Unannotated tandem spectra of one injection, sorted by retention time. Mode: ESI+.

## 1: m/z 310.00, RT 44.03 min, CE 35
tall (over 40%): [245.99, 267.90, 281.91]
medium (10 to 40%): [176.91, 201.85, 203.92, 243.97, 244.99, 246.94, 282.84]

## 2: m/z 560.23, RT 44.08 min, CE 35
tall (over 40%): [361.00, 363.00, 378.64]
medium (10 to 40%): [216.88, 462.18, 462.41, 471.40, 471.57, 474.17, 477.67]

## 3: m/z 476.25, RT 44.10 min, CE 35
tall (over 40%): [175.10, 192.96, 210.93, 440.84, 458.89]
medium (10 to 40%): [422.99]
short (up to 10%): [248.88, 440.19, 459.64, 459.91]

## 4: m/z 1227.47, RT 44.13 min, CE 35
tall (over 40%): [1047.23, 1065.20, 1066.19]
medium (10 to 40%): [901.10, 976.18, 977.19, 990.20, 991.27, 1048.27]
short (up to 10%): [901.36]

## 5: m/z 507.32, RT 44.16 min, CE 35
tall (over 40%): [327.19, 345.18, 471.15]
medium (10 to 40%): [235.13, 271.13, 309.19, 435.14, 453.09, 453.35, 489.09]

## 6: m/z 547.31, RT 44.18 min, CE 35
tall (over 40%): [299.06, 367.14, 385.17, 427.12, 473.22, 529.31]
medium (10 to 40%): [428.14, 465.01, 474.26, 528.96]

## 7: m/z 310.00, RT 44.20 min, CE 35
tall (over 40%): [245.98, 267.84, 281.91]
medium (10 to 40%): [176.92, 201.92, 203.90, 244.01, 245.00, 246.93, 281.00]

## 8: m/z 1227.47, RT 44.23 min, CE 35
tall (over 40%): [1047.28, 1065.18]
medium (10 to 40%): [901.14, 976.22, 977.22, 990.26, 991.20, 1048.28, 1066.19]
short (up to 10%): [1185.45]

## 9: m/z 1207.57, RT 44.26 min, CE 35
tall (over 40%): [1060.92]
medium (10 to 40%): [421.25, 439.19, 596.96, 597.24, 597.44, 615.04, 704.66, 704.84, 722.89]

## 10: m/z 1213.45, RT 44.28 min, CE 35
tall (over 40%): [976.23, 1033.19, 1051.16, 1052.16]
medium (10 to 40%): [901.11, 948.31, 977.19, 1034.19, 1138.06, 1138.34]

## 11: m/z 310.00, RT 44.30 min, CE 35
tall (over 40%): [245.99, 267.87, 281.86]
medium (10 to 40%): [176.90, 201.89, 203.89, 244.00, 244.95, 246.90, 282.90]

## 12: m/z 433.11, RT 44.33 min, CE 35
tall (over 40%): [286.99]
short (up to 10%): [287.92]

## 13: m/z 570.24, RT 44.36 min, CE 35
tall (over 40%): [230.93, 248.82, 388.91, 406.79, 424.69]
medium (10 to 40%): [302.84, 425.58, 541.26, 541.54, 541.78]

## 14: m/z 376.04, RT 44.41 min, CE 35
tall (over 40%): [307.90]
medium (10 to 40%): [308.90]

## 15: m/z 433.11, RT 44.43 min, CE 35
tall (over 40%): [287.00]
short (up to 10%): [287.99]

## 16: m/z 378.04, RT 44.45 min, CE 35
tall (over 40%): [309.83]
medium (10 to 40%): [308.83, 310.85]
short (up to 10%): [307.82]

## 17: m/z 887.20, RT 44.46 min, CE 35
tall (over 40%): [454.97]
short (up to 10%): [308.98, 456.03, 668.82]

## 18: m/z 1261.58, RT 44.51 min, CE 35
tall (over 40%): [615.00, 755.07, 790.86, 953.02, 1115.02]
medium (10 to 40%): [435.14, 453.16, 597.04, 772.80, 773.14]

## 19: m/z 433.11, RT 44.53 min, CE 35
tall (over 40%): [287.00]
short (up to 10%): [288.00]

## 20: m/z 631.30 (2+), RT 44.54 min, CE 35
tall (over 40%): [476.90, 549.87, 557.82]
medium (10 to 40%): [386.99, 395.98, 467.92, 468.86, 477.44, 777.03, 953.00]

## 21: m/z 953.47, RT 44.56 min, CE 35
tall (over 40%): [453.15, 596.96, 790.91]
medium (10 to 40%): [407.31, 435.21, 611.22, 614.64, 615.03, 755.03, 773.01]

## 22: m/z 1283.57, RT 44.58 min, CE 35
tall (over 40%): [799.28, 800.32]
medium (10 to 40%): [507.13, 1021.43, 1022.37, 1137.35]
short (up to 10%): [801.41, 975.29, 977.30, 1138.43]

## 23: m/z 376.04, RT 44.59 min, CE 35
tall (over 40%): [307.85]
medium (10 to 40%): [308.88]

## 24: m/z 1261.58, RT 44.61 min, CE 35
tall (over 40%): [615.01, 755.05, 790.99, 952.96, 1114.93]
medium (10 to 40%): [453.00, 453.21, 597.02, 772.86, 773.17]

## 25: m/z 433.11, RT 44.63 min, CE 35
tall (over 40%): [287.01]
short (up to 10%): [287.96]

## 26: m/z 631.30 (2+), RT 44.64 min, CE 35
tall (over 40%): [476.87, 549.82, 557.84]
medium (10 to 40%): [386.94, 467.85, 468.84, 477.31, 776.88, 777.11, 952.96]

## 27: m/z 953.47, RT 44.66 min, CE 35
tall (over 40%): [791.00]
medium (10 to 40%): [435.19, 453.10, 596.92, 611.14, 615.03, 755.05, 772.96]
short (up to 10%): [471.01, 579.07]

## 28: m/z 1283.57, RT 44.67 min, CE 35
tall (over 40%): [799.39, 800.39]
medium (10 to 40%): [507.04, 1021.35, 1137.44]
short (up to 10%): [801.28, 801.46, 1022.39, 1137.04, 1138.35]

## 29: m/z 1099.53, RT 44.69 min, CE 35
tall (over 40%): [597.03, 614.91, 615.10, 754.89, 755.13, 772.78, 953.00]
medium (10 to 40%): [579.19, 773.06, 790.87]

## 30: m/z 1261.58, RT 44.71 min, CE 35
tall (over 40%): [597.04, 614.99, 755.09, 772.88, 790.94, 952.97, 1115.04]
medium (10 to 40%): [453.11, 1098.69, 1099.04]

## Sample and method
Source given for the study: Lotus japonicus
Instrument: LTQ-FT (Thermo Fisher Scientific)
Sample: tissue: stem; organism: Lotus japonicus; ecotype: B-129
Study: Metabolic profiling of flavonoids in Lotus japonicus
